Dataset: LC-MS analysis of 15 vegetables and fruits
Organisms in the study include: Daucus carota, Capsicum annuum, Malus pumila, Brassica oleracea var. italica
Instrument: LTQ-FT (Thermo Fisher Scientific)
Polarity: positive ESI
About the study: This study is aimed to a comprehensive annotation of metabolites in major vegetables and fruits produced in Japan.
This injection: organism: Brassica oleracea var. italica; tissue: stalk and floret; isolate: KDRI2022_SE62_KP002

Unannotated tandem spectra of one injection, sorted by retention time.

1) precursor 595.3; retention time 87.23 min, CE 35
strong (>30%): 335.4 577.3
medium (5-30%): 275.1 339.5 349.4 363.3 367.1 405.4 406.3 419.3 428.9 453.3 479.4 481.3 495.5 499.7 503.5 517.4 520.4 534.5 535.4 537.4 539.3 546.2 549.5 552.3 559.4 580.2

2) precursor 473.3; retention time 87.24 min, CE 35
strong (>30%): 325.2 381.4 399.4 455.3
medium (5-30%): 342.6
weak (<5%): 307.2 343.2

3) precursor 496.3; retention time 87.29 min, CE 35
strong (>30%): 184.0 478.4

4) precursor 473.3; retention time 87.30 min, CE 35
strong (>30%): 325.2 381.3 399.3 455.3
medium (5-30%): 342.8
weak (<5%): 279.2 307.4

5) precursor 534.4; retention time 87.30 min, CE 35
strong (>30%): 393.3 473.2 516.3
medium (5-30%): 375.3 407.2 425.3 475.1 491.2
weak (<5%): 319.3 389.3 498.5 499.4

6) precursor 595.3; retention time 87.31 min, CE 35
strong (>30%): 335.3 577.2
medium (5-30%): 261.1 262.4 271.3 317.2 339.4 377.4 384.1 389.8 420.4 422.5 459.4 468.7 473.4 477.3 478.1 493.2 497.3 508.1 533.5 535.4 539.7 541.3 559.3 567.2 578.6 595.3

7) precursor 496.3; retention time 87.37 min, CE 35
strong (>30%): 184.0 478.4

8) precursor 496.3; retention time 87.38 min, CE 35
strong (>30%): 184.0 479.4
medium (5-30%): 185.0 478.7

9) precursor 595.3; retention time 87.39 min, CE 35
strong (>30%): 335.3 577.4
medium (5-30%): 253.1 261.4 295.3 299.1 317.3 361.2 371.1 376.3 407.4 409.1 415.5 421.4 433.1 449.3 454.4 455.3 457.4 502.7 535.2 536.6 547.2 549.4 559.2 566.4 576.4 586.4

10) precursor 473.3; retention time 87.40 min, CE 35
strong (>30%): 325.2 381.3 399.3 455.3
medium (5-30%): 307.3 343.2
weak (<5%): 289.3 342.5

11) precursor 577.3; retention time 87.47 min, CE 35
strong (>30%): 335.2 559.2
medium (5-30%): 243.1 261.2 317.2 415.2 423.4
weak (<5%): 249.1 281.2 299.2 405.5 517.3 559.9

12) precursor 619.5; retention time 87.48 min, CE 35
strong (>30%): 215.1 545.6 601.4
medium (5-30%): 233.1 253.2 261.4 271.4 289.1 309.2 311.1 313.2 344.3 351.2 367.2 369.3 437.2 438.0 457.4 472.7 503.7 518.2 521.5 563.2 583.4 587.5 600.4
weak (<5%): 323.1 377.3

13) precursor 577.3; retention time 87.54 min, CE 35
strong (>30%): 335.4 559.3
medium (5-30%): 243.2 261.2 317.2 415.2 558.7
weak (<5%): 187.1 279.2 423.3

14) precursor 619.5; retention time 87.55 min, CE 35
strong (>30%): 215.0 369.2 545.5 601.3
medium (5-30%): 233.1 289.3 293.2 311.2 351.4 367.2 439.6 456.5 561.2 563.3 573.9 575.4 583.2
weak (<5%): 205.1 225.4 250.9 271.2 313.3 366.2 438.5 463.3 465.5 521.3 602.4

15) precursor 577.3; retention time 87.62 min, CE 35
strong (>30%): 335.2 559.3
medium (5-30%): 243.2 261.2 317.2 415.1 558.6
weak (<5%): 261.9 264.1 299.1 423.3

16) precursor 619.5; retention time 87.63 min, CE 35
strong (>30%): 215.2 233.1 369.3 545.4 601.4
medium (5-30%): 289.1 291.3 311.2 351.2 367.3 489.3 562.8 563.5 600.7
weak (<5%): 205.1 251.2 261.1 271.2 293.2 349.3 419.4 433.4 445.8 487.6 534.3 559.4 575.0 583.6

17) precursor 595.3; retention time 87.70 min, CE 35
strong (>30%): 550.1 577.7 578.5
medium (5-30%): 237.2 238.2 290.0 333.4 335.2 336.3 344.1 418.3 430.6 449.9 460.0 488.1 515.1 522.0 529.5 540.2 542.7 551.1 556.1 560.4 564.5 566.7 576.1 579.3 586.8

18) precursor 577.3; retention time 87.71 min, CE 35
strong (>30%): 335.2 336.3 559.3 560.3
medium (5-30%): 243.1 244.2 261.2 262.1 317.2 318.3 415.1 416.3 423.4
weak (<5%): 173.0 277.3 278.2 292.3 300.1 315.1 359.2 424.5 480.1 541.3

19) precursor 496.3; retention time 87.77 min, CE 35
strong (>30%): 184.0 478.4

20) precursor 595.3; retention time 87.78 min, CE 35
strong (>30%): 335.2 577.2
medium (5-30%): 261.1 459.2 463.4 521.4 559.3 576.4
weak (<5%): 171.1 243.3 282.9 317.2 350.4 353.3 357.3 387.3 407.4 457.3 493.4 495.5 497.5 503.6 549.4 558.6 567.6 578.2 595.5

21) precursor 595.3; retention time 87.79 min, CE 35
strong (>30%): 336.2 550.2 577.6 578.4
medium (5-30%): 224.1 262.0 286.9 319.3 335.2 391.3 433.4 434.3 453.4 460.3 464.5 465.2 477.2 485.1 490.8 493.1 498.8 506.5 527.5 535.8 547.3 560.5 564.2 568.1

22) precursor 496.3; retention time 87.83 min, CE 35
strong (>30%): 184.0 478.4

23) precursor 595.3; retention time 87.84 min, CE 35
strong (>30%): 335.3 577.1
medium (5-30%): 493.4 521.3 534.6 545.2 559.2 563.6
weak (<5%): 243.2 261.1 269.3 301.0 305.0 367.1 399.4 405.4 409.3 415.4 423.1 464.3 470.6 477.1 495.3 497.4 501.4 523.4 535.5 549.0

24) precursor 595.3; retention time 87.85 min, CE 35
strong (>30%): 262.1 336.2 537.1 550.3 560.0 577.4 578.2
medium (5-30%): 257.7 287.2 289.3 337.2 338.7 348.0 380.5 415.9 440.7 453.2 460.4 465.5 504.2 511.3 522.3 532.5 547.5 549.6 578.8 581.1 590.7

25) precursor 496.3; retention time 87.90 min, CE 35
strong (>30%): 184.0 478.3

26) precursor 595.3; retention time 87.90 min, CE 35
strong (>30%): 335.3 577.2
medium (5-30%): 261.3 283.1 497.5 535.6 559.1 567.5 576.5
weak (<5%): 265.0 317.2 334.4 353.4 379.3 455.5 461.7 481.4 493.0 496.6 503.3 508.4 518.2 520.5 521.5 523.7 545.5 546.4 551.4

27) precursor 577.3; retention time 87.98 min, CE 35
strong (>30%): 335.3 559.1
medium (5-30%): 243.2 261.2 317.2 415.2
weak (<5%): 299.2 423.2

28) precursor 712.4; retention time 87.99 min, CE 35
strong (>30%): 515.3
medium (5-30%): 283.2 307.2 532.7 533.5 666.3 693.5 694.6
weak (<5%): 263.2 335.4 349.3 393.6 405.4 430.3 467.6 481.2 505.5 523.5 577.4 585.3 595.5 613.6 653.3 665.5 676.2 679.8

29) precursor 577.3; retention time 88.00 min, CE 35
strong (>30%): 335.2 336.3 559.2 560.3
medium (5-30%): 243.2 244.2 261.1 262.1 317.2 318.3 415.2 416.3 423.3
weak (<5%): 175.2 299.1 300.2 369.3 424.4 482.3 531.6 542.0

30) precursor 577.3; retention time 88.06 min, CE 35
strong (>30%): 335.3 559.4
medium (5-30%): 243.2 261.1 317.2 415.3 558.7
weak (<5%): 299.1 423.4

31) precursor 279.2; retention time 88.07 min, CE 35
strong (>30%): 94.9 137.0 209.1 243.2 261.2
medium (5-30%): 80.9 109.0 120.9 123.0 134.9 147.1 149.0 151.0 161.0 163.0 165.1 166.9 173.1 177.0 179.1 181.0 187.1 191.1 195.1 205.2 219.1 223.1 237.2

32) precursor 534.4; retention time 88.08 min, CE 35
strong (>30%): 184.0 516.4
weak (<5%): 475.2

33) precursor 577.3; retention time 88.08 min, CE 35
strong (>30%): 317.2 335.2 336.3 559.2 560.2
medium (5-30%): 243.2 244.2 261.2 262.3 318.3 415.1 416.2 423.3
weak (<5%): 187.0 227.1 299.2 301.1 410.3 424.5 489.9 515.4 542.3

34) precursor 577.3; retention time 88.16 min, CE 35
strong (>30%): 335.2 559.2
medium (5-30%): 243.2 261.1 317.2 415.3 423.3
weak (<5%): 299.1

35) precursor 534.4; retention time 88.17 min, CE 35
strong (>30%): 184.0 516.3
weak (<5%): 475.2

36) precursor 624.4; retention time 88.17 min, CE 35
strong (>30%): 184.0 606.3
medium (5-30%): 526.2
weak (<5%): 547.7 588.3 607.4

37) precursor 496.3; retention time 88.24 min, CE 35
strong (>30%): 184.0 478.4

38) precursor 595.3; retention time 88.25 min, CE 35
strong (>30%): 335.3 567.4 576.6 577.3
medium (5-30%): 243.2 293.1 317.4 329.4 375.4 450.9 452.5 509.3 521.1 549.1 553.3 559.2 563.1
weak (<5%): 253.0 296.3 325.2 355.1 363.3 409.0 412.0 414.9 475.8 505.4 551.2

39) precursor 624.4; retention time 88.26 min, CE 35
strong (>30%): 184.0
medium (5-30%): 606.4
weak (<5%): 532.5

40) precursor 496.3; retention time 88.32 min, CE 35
strong (>30%): 184.0 478.3

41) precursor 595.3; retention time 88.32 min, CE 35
strong (>30%): 335.2 577.1
medium (5-30%): 261.3 412.1 463.0 492.8 507.4 535.1 540.9 553.4 559.3 567.2
weak (<5%): 317.4 334.6 349.2 353.3 399.5 423.3 439.3 461.4 473.5 490.5 497.5 503.3 505.5 521.5 548.3 549.3

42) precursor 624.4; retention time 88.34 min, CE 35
strong (>30%): 184.0
medium (5-30%): 606.4
weak (<5%): 592.9

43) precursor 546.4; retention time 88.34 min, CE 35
strong (>30%): 405.4 528.3
medium (5-30%): 184.1
weak (<5%): 404.8

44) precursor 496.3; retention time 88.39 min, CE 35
strong (>30%): 184.0 478.3

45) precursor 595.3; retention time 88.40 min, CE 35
strong (>30%): 335.3 567.3 577.0 577.7
medium (5-30%): 239.2 261.2 269.1 271.6 317.4 345.2 367.2 381.4 405.6 459.4 480.8 485.3 507.3 521.3 534.6 539.4 549.4 551.3 553.2 559.3 563.3 565.1 572.4 579.0

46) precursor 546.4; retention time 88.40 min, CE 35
strong (>30%): 405.3 528.3
medium (5-30%): 184.0

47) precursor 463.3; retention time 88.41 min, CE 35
strong (>30%): 337.3 405.4 445.4 446.2 448.2
medium (5-30%): 178.9 182.9 202.9 209.0 274.4 277.3 291.0 306.4 313.1 317.2 319.4 321.1 327.3 328.0 329.4 375.3 403.2 414.7 418.2 422.1 427.2 432.4 433.5

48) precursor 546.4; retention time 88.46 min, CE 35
strong (>30%): 405.3 528.4
medium (5-30%): 184.0
weak (<5%): 289.2

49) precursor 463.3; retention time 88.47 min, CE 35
strong (>30%): 445.3
medium (5-30%): 152.9 193.0 263.6 291.6 327.3 336.9 337.6 343.0 363.1 374.9 403.1 405.3 419.5 432.1 446.4 448.2 449.3 463.5
weak (<5%): 157.2 245.3 325.1 384.1 400.8 401.5 427.2 433.4 438.6

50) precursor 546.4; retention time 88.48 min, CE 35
strong (>30%): 184.0 405.3 528.4 529.4
medium (5-30%): 406.4
weak (<5%): 185.0

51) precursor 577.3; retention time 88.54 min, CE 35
strong (>30%): 335.3 559.2
medium (5-30%): 243.2 261.2 317.2 415.2 423.3
weak (<5%): 173.1 219.0 263.2 299.2 333.2 344.5 439.3 516.1
